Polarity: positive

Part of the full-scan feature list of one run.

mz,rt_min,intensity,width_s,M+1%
456.234,2.78,4.5e3,2,57
456.484,2.78,4.4e3,3,-
615.308,2.78,3.7e3,2,84
433.734,2.79,5.4e3,2,-
438.485,2.79,5.2e3,3,-
492.851,2.79,4.4e3,2,-
492.450,2.79,4.1e3,2,-
615.559,2.79,4.0e3,2,-
608.617,2.79,3.4e3,2,-
167.548,2.79,3.2e3,31,-
554.280,2.79,3.1e3,2,-
912.450,2.79,3.1e3,3,-
248.223,2.79,1.1e4,2,-
622.567,2.79,5.3e3,2,-
882.569,2.79,5.2e3,2,51
443.625,2.79,4.3e3,2,-
622.315,2.79,4.2e3,3,116
443.427,2.79,3.8e3,2,-
442.924,2.79,3.7e3,2,-
441.788,2.80,5.5e3,2,56
328.223,2.80,5.5e3,3,-
481.747,2.80,7.8e3,2,-
481.496,2.80,6.4e3,2,52
609.296,2.81,1.0e4,2,-
609.818,2.81,6.6e3,2,101
305.152,2.81,5.5e3,2,42
555.365,2.81,5.0e3,2,-
406.880,2.81,4.0e3,3,61
443.269,2.81,7.7e3,2,-
682.004,2.81,3.4e3,2,118
257.979,2.82,8.7e3,5,-
434.231,2.82,2.2e4,2,-
429.730,2.82,9.3e3,2,-
590.955,2.82,8.9e3,2,109
469.258,2.82,7.2e3,3,-
866.952,2.82,6.9e3,2,101
585.632,2.82,4.7e3,2,90
434.736,2.82,4.7e3,2,-
398.703,2.82,3.5e3,3,51
603.605,2.82,3.4e3,2,99
695.364,2.82,3.4e3,3,-
429.479,2.83,1.0e4,2,45
272.933,2.83,8.8e3,8,-
443.470,2.83,5.7e3,2,62
443.719,2.83,5.5e3,2,-
415.979,2.83,4.5e3,2,55
554.301,2.83,1.3e4,2,93
416.231,2.83,4.8e3,3,-
615.317,2.83,3.4e3,3,73
513.300,2.83,3.2e3,3,-
476.306,2.84,2.1e4,2,19
481.261,2.84,1.1e4,2,21
257.975,2.84,9.1e3,3,-
643.831,2.84,5.1e3,2,63
498.941,2.84,5.7e3,2,99
640.536,2.84,5.3e3,3,-
670.321,2.84,4.6e3,2,57
282.903,2.84,3.7e3,4,-
499.608,2.84,3.4e3,3,-
747.910,2.84,3.3e3,3,84
236.180,2.85,1.1e4,3,-
640.334,2.85,6.4e3,3,-
451.992,2.85,6.0e3,2,-
640.136,2.85,3.8e3,3,-
640.740,2.85,3.5e3,2,-
539.785,2.85,3.2e3,3,79
601.985,2.85,7.1e3,2,100
451.740,2.85,6.2e3,2,46
645.329,2.85,4.2e3,3,-
274.968,2.85,3.6e3,2,-
257.161,2.85,3.3e3,2,-
847.897,2.87,1.4e4,2,89
578.253,2.87,1.4e4,2,91
594.614,2.87,1.3e4,3,100
433.939,2.87,1.3e4,2,55
434.194,2.87,1.2e4,2,-
554.932,2.87,3.8e3,2,-
554.264,2.87,7.9e3,2,18
937.986,2.87,4.7e3,3,114
500.190,2.87,4.6e3,2,53
552.532,2.87,4.5e3,3,85
866.870,2.87,4.0e3,2,67
590.904,2.87,3.7e3,3,89
961.423,2.87,3.6e3,2,-
434.696,2.87,3.1e3,2,-
470.252,2.88,1.4e4,3,-
785.392,2.88,9.0e3,2,77
454.239,2.88,8.5e3,3,75
479.237,2.88,7.7e3,2,-
638.310,2.88,6.9e3,3,94
478.986,2.88,6.9e3,3,62
552.785,2.88,5.9e3,2,35
536.581,2.88,5.1e3,3,94
402.939,2.88,4.9e3,2,-
892.702,2.88,3.8e3,3,-
633.323,2.88,3.3e3,3,64
393.952,2.89,8.6e3,3,-
892.414,2.89,5.2e3,3,-
474.909,2.89,5.1e3,3,122
402.688,2.89,5.0e3,2,48
